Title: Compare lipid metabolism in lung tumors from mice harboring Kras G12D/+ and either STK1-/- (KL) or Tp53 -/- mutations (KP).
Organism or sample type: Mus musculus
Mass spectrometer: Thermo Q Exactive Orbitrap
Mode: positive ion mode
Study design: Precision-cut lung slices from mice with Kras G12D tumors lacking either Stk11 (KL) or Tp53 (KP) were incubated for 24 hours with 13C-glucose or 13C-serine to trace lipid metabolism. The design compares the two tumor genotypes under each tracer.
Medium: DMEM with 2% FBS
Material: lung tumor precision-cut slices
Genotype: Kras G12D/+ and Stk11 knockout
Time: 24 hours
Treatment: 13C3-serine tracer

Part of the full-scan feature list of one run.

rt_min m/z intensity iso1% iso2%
7.15 508.339 2.7e6 28 -
7.16 515.313 7.1e5 56 -
7.17 424.363 2.1e6 24 -
7.17 555.388 1.9e6 28 -
7.17 600.325 7.2e5 - -
7.18 452.277 9.4e5 27 -
7.20 546.355 2.5e6 30 6
7.20 528.308 8.1e5 35 -
7.22 436.282 7.7e5 - -
7.23 313.273 3.4e6 19 -
7.23 476.275 2.5e6 21 -
7.24 289.323 3.3e6 20 -
7.24 676.418 1.8e6 37 5
7.24 682.428 1.3e6 35 9
7.24 622.407 1.1e6 30 -
7.24 634.369 1.9e6 30 -
7.24 638.403 8.2e5 28 -
7.24 668.413 8.1e5 42 -
7.25 300.289 7.0e6 24 13
7.25 307.333 4.0e6 19 -
7.25 648.385 2.4e6 33 -
7.25 421.340 1.9e6 21 23
7.25 373.211 1.2e6 20 -
7.26 399.358 8.1e6 27 3
7.26 282.279 6.3e6 24 13
7.26 329.247 2.5e6 23 -
7.26 341.305 1.8e6 28 -
7.26 381.336 1.0e6 29 -
7.26 258.279 6.7e5 25 -
7.27 570.355 7.3e6 32 6
7.27 601.334 5.1e6 28 6
7.27 623.316 1.9e6 31 6
7.27 380.337 1.7e6 - -
7.27 336.326 1.5e6 - -
7.27 592.337 1.4e6 34 -
7.28 285.242 1.7e6 18 -
7.28 363.310 1.4e6 22 -
7.28 402.357 1.1e6 29 -
7.28 662.402 6.8e5 31 -
7.29 555.387 1.8e6 29 -
7.29 608.392 8.7e5 - -
7.31 535.298 9.2e5 - -
7.31 529.323 2.0e6 - -
7.32 526.313 4.6e6 46 -
7.32 515.313 1.8e6 84 -
7.32 594.307 7.3e5 - -
7.33 478.329 3.4e6 37 8
7.35 404.315 3.7e6 27 -
7.35 478.319 7.9e5 - -
7.37 479.323 7.5e5 - -
7.38 370.331 2.4e6 30 -
7.38 528.308 2.2e6 33 -
7.38 546.355 3.3e6 32 7
7.38 322.274 1.2e6 27 -
7.40 319.284 1.6e6 21 -
7.40 482.324 8.7e5 - -
7.41 426.357 8.2e6 29 4
7.41 315.174 2.4e6 30 -
7.42 534.295 4.1e6 29 -
7.42 336.326 3.7e6 21 4
7.43 475.297 1.8e6 35 34
7.43 513.318 1.6e6 38 -
7.43 495.310 1.3e6 - -
7.44 436.282 2.3e6 26 10
7.45 313.273 1.9e6 - -
7.45 444.368 1.4e6 26 -
7.45 623.411 1.2e6 - -
7.45 622.371 1.1e6 38 -
7.45 620.392 8.1e5 - -
7.45 303.253 5.8e6 17 2
7.45 555.388 2.6e6 28 5
7.46 476.275 5.3e6 23 6
7.46 325.235 2.4e6 18 -
7.47 622.407 3.4e6 - -
7.47 680.450 8.0e5 - -
7.48 480.308 5.9e6 26 5
7.49 409.331 3.9e6 28 4
7.49 504.308 1.5e6 30 10
7.49 570.355 1.2e6 34 -
7.49 674.483 9.5e5 - -
7.52 303.308 2.7e6 - -
7.52 275.258 1.5e6 17 -
7.52 309.349 5.1e6 18 2
7.53 302.305 4.6e6 - -
7.53 304.312 4.4e6 16 -
7.53 636.423 2.3e6 36 7
7.53 636.387 1.6e6 39 8
7.56 374.303 2.9e6 26 -
7.56 430.331 1.6e6 28 -
7.56 462.298 1.4e6 26 -
7.57 411.369 1.8e6 23 -
7.57 360.362 1.8e6 28 -
7.57 632.392 9.6e5 37 -
7.57 335.294 7.4e5 29 -
7.58 694.465 3.4e6 35 8
7.58 572.371 1.9e6 36 7
7.58 581.403 1.1e6 34 -
7.58 340.321 5.0e6 23 3
7.58 344.262 2.1e6 21 6
7.58 560.311 1.5e6 30 8
7.59 515.387 6.7e6 30 4
7.59 638.439 3.4e6 34 8
7.59 396.347 7.7e5 26 -
7.61 646.408 2.3e6 32 6
7.61 414.358 9.6e5 26 -
7.61 624.387 8.7e5 36 -
7.62 660.422 1.5e6 36 8
7.63 417.336 1.9e6 31 -
7.63 399.326 1.1e6 29 -
7.64 379.238 1.1e6 25 -
7.65 716.448 1.1e6 39 -
7.66 510.355 6.9e6 27 -
7.68 348.289 5.7e6 23 3
7.68 688.499 4.6e6 37 9
7.68 301.211 1.9e6 18 8
7.68 530.324 1.2e6 38 -
7.68 457.329 8.4e5 26 -
7.69 693.454 4.3e6 - -
7.69 353.245 3.8e6 26 -
7.69 403.305 3.6e6 23 -
7.69 522.320 9.8e5 30 -
7.69 255.232 8.0e5 19 -
7.70 502.291 4.9e6 24 5
7.70 532.337 4.7e6 25 3
7.70 272.295 2.0e6 19 -
7.70 548.371 8.4e5 35 -
7.70 452.373 7.5e5 26 -
7.71 425.287 7.4e6 25 4
7.71 704.447 7.2e6 36 7
7.71 473.340 3.2e6 20 -
7.71 602.371 1.9e6 29 21
7.71 268.300 1.7e6 19 -
7.71 566.381 1.1e6 34 -
7.71 462.354 7.3e5 24 -
7.71 570.353 7.1e5 27 -
7.72 311.258 7.6e6 21 -
7.72 346.295 2.0e6 21 -
7.72 284.295 9.6e5 24 -
7.72 594.376 9.3e5 41 -
7.72 642.363 7.2e5 34 -
7.72 620.390 6.8e5 44 -
7.72 343.295 1.8e6 18 -
7.72 668.390 1.7e6 45 -
7.72 367.224 1.4e6 18 -
7.72 261.088 1.4e6 9 -
7.72 371.327 1.2e6 - -
7.72 676.416 9.3e5 35 -
7.72 468.308 7.8e5 - -
7.72 456.321 7.7e5 - -
7.73 429.318 3.7e6 23 -
7.73 634.405 1.4e6 38 -
7.73 355.252 1.3e6 20 -
7.73 551.434 6.9e5 45 -
7.74 357.240 2.6e6 23 -
7.74 672.421 2.0e6 36 7
7.74 536.334 2.0e6 30 -
7.74 365.277 8.3e5 24 -
7.74 434.339 7.0e5 - -
7.75 317.247 3.7e6 20 -
7.75 594.353 3.1e6 28 7
7.75 269.247 1.9e6 18 -
7.75 580.397 1.6e6 - -
7.75 504.333 1.3e6 - -
7.75 285.221 9.4e5 21 -
7.75 309.240 7.4e5 - -
7.75 346.331 6.8e5 - -
7.76 572.371 4.8e6 34 5
7.76 482.351 1.8e6 - -
7.76 545.361 1.7e6 27 -
7.77 380.337 2.4e6 18 -
7.77 401.266 8.7e5 25 -
7.77 394.271 8.2e5 38 -
7.79 518.301 1.6e6 26 -
7.79 372.290 7.7e5 32 -
7.79 401.341 7.4e5 37 -
7.80 682.405 1.0e6 39 -
7.80 356.316 8.7e5 28 -
7.81 660.423 2.8e6 34 -
7.81 389.268 8.9e5 21 -
7.82 520.316 1.4e6 - -
7.82 514.380 1.4e6 - -
7.85 532.365 2.0e6 29 -
7.86 556.397 4.9e6 28 5
7.86 514.355 1.7e6 - -
7.86 426.358 7.1e5 27 -
7.86 554.347 6.9e5 26 -
7.86 327.232 4.5e6 24 2
7.86 530.324 3.9e6 31 -
7.86 578.379 1.7e6 29 -
7.86 349.214 7.2e5 27 -
7.88 440.304 3.6e6 - -
7.88 417.332 7.9e5 - -
7.89 350.326 8.7e5 21 -
7.89 518.405 7.4e5 33 -
7.89 333.300 6.9e5 22 -
7.90 548.371 3.6e6 29 5
7.91 341.247 2.8e6 26 -
7.91 468.308 1.4e6 35 8
7.92 652.419 8.5e5 - -
7.92 476.254 7.9e5 22 -
7.92 422.303 7.7e5 22 -
7.93 495.321 6.8e5 - -
7.93 355.284 2.9e6 22 -
7.93 263.237 1.5e6 17 -
7.94 403.284 2.2e6 30 3
7.94 337.274 1.6e6 22 -
7.95 462.295 2.3e6 24 -
7.96 379.284 3.5e6 24 -
7.96 371.101 1.1e6 - -
7.96 299.258 9.3e5 18 -
7.97 377.266 2.1e6 21 -
7.97 305.247 1.0e6 - -
7.97 662.439 8.9e5 39 -
7.97 554.176 7.1e5 39 23
7.98 401.266 1.8e6 28 -
7.98 339.250 8.8e5 16 -
7.99 338.342 1.5e6 21 -
7.99 378.334 7.0e5 - -
8.00 327.227 2.7e6 18 -
8.00 376.319 1.2e6 22 -
8.00 506.361 2.3e6 27 -
8.00 528.343 7.0e5 24 -
8.02 530.358 1.2e6 29 -
8.03 621.555 7.2e5 35 10
8.05 508.377 4.1e6 31 4
8.07 546.353 8.0e6 28 4
8.10 1013.565 9.0e5 62 19
8.11 686.358 7.5e5 35 8
8.12 697.361 3.3e6 31 6
8.12 1290.631 2.0e6 70 31
8.12 972.481 8.5e5 105 -
8.12 669.331 7.8e5 40 -
8.13 659.287 7.7e6 33 6
8.13 947.554 3.5e6 52 16
8.13 675.261 1.0e6 39 7
8.13 1295.586 1.0e6 79 31
8.14 696.354 3.0e6 - -
8.14 588.366 7.1e5 32 -
8.14 686.439 2.3e6 48 9
8.16 678.471 9.6e5 37 -
8.18 504.307 1.7e6 27 7
8.18 608.393 1.0e6 32 5
8.19 622.409 2.0e6 33 6
8.21 651.444 9.5e5 27 7
8.24 501.340 1.1e6 31 6
8.28 580.361 1.0e6 29 9
8.31 562.327 3.8e6 27 7
8.31 1069.716 3.0e6 55 18
8.31 583.419 1.4e6 28 7
8.32 729.647 1.1e6 45 11
8.32 602.381 1.0e6 31 -
8.34 686.439 2.8e6 36 5
8.34 828.539 2.2e6 49 -
8.36 734.570 9.3e5 43 -
8.37 1027.671 7.5e5 62 22
8.38 1005.689 1.2e6 50 23
8.40 504.307 4.8e6 26 8
8.41 963.642 8.1e6 58 22
8.41 700.455 3.1e6 40 9
8.41 985.624 2.1e6 54 22
8.41 846.550 9.2e5 - -
8.41 611.500 7.0e5 35 8
8.41 680.450 4.1e6 38 9
8.43 523.325 3.0e6 25 4
8.44 660.505 1.1e6 39 10
8.45 665.460 1.4e6 34 8
8.46 683.544 5.1e6 42 10
8.49 550.388 2.4e6 32 5
8.52 716.532 6.9e5 39 10
8.53 721.487 6.8e5 41 -
8.56 543.419 2.9e6 28 5
8.57 777.493 7.7e5 39 11
8.58 600.403 9.0e5 35 6
8.61 570.401 1.2e6 36 6
8.61 678.471 8.3e5 - -
8.64 672.505 1.2e6 - -
8.69 712.456 1.0e6 42 7
8.70 854.555 1.0e6 54 -
8.72 760.513 7.6e5 50 -
8.73 852.705 1.1e6 56 19
8.73 828.705 1.0e6 48 15
8.73 902.721 9.5e5 60 22
8.73 849.695 7.9e5 60 24
8.75 852.538 1.4e6 - -
8.75 530.358 1.0e6 29 -
8.76 830.554 3.2e6 44 -
8.76 788.544 6.8e5 - -
8.77 565.400 2.7e6 31 6
8.77 726.471 8.1e5 45 10
8.78 508.377 3.6e6 28 4
8.80 803.658 2.7e6 49 13
8.80 508.413 2.6e6 29 4
8.80 538.387 2.1e6 31 5
8.80 628.195 1.1e6 50 33
8.82 510.392 3.2e6 31 5
8.87 699.497 1.3e6 36 9
8.88 501.371 2.5e6 31 5
8.88 523.353 9.2e5 23 -
8.90 850.521 6.9e5 51 -
8.97 629.510 7.3e5 37 -
8.99 720.517 1.3e6 42 7
9.00 828.539 3.6e6 50 -
9.09 503.371 7.5e5 31 -
9.15 731.571 1.2e6 45 13
9.20 761.496 1.3e6 40 12
9.20 724.606 1.0e6 47 15
9.22 772.513 8.6e5 48 -
9.26 552.402 2.1e6 28 5
9.26 770.497 8.5e5 47 -
9.30 790.559 6.4e6 48 11
9.30 752.486 9.7e5 47 -
9.32 812.543 1.3e6 49 -
9.32 948.330 7.4e5 41 16
9.38 761.496 1.1e6 44 11
9.38 657.235 6.8e5 27 7
9.40 578.418 1.1e6 35 5
9.41 598.431 1.4e6 35 7
9.44 739.606 9.5e5 40 11
9.44 619.613 8.0e5 42 11
9.51 810.526 1.2e6 47 -
9.53 508.436 1.8e6 31 7
9.55 702.213 1.1e6 61 38
9.59 562.164 7.5e5 18 -
9.59 592.460 7.0e5 32 -
9.60 557.209 7.0e6 21 4
9.60 828.538 1.5e6 48 -
9.64 838.559 1.9e6 52 -
9.68 823.658 1.8e6 53 17
9.68 604.433 1.7e6 32 6
9.69 849.694 1.0e6 - -
9.69 718.501 7.8e5 44 -
9.70 622.444 2.0e6 34 8
9.71 852.704 1.3e6 55 20
9.71 536.407 8.6e5 27 -
9.71 902.719 1.4e6 - -
9.71 828.704 8.7e5 51 -
9.71 722.533 8.3e5 38 13
9.73 899.710 8.1e5 - -
9.76 538.423 9.2e5 30 -
9.78 836.542 7.8e5 54 -
9.78 814.559 3.5e6 47 -
9.78 770.532 1.5e6 43 -
9.79 720.517 8.1e5 43 -
9.82 750.564 1.6e6 45 12
9.83 606.476 4.5e6 35 6
9.83 803.543 2.7e6 53 15
9.83 628.458 7.3e5 33 -
9.85 852.538 7.7e5 44 -
9.88 744.517 1.9e6 44 -
9.91 905.756 9.7e5 - -
9.91 903.723 8.4e5 - -
9.92 673.589 9.0e5 52 -
9.93 768.515 8.9e5 47 -
9.96 689.436 2.6e6 39 10
9.96 684.481 1.9e6 43 9
9.96 667.454 1.5e6 36 7
10.01 606.449 1.0e6 37 -
10.03 512.197 8.3e5 20 -
10.03 818.590 8.0e5 45 17
10.03 832.958 8.0e5 98 -
10.04 860.313 1.3e6 39 10
10.05 620.491 1.1e6 34 -
10.05 576.464 1.1e6 32 -
10.05 823.490 7.0e5 53 -
10.06 1153.720 7.9e5 57 27
10.08 759.929 2.6e6 72 -
10.09 657.234 8.7e6 27 7
10.09 862.624 4.5e6 52 17
10.09 722.532 3.0e6 43 9
10.09 1518.852 2.0e6 93 40
10.09 1540.834 1.8e6 85 44
10.09 1065.704 1.5e6 63 23
10.09 711.647 1.1e6 43 11
10.09 756.553 8.3e5 - -
10.10 510.451 5.4e6 32 5
10.10 762.563 1.6e6 47 12
10.12 710.496 5.6e6 41 8
10.12 693.469 4.1e6 35 7
10.12 580.433 3.6e6 30 5
10.12 715.451 3.5e6 40 9
10.16 694.501 6.4e6 38 9
10.17 774.564 5.0e6 48 -
10.17 776.232 1.0e6 73 48
10.18 872.527 1.2e6 49 -
10.18 623.644 7.4e5 42 -
10.19 775.490 2.4e6 49 13
10.19 566.441 9.2e5 55 -
10.19 855.501 8.4e5 53 -
10.19 538.386 7.0e5 41 -
10.19 810.527 2.0e6 48 14
10.19 807.501 1.6e6 - -
10.19 793.501 1.4e6 46 -
10.19 815.483 1.3e6 43 14
10.19 800.579 9.2e5 - -
10.20 571.471 2.9e6 42 7
10.20 824.527 1.4e6 44 11
10.20 757.479 1.1e6 45 12
10.20 794.531 6.8e5 - -
10.21 822.564 4.4e6 48 -
10.21 848.527 1.3e6 49 -
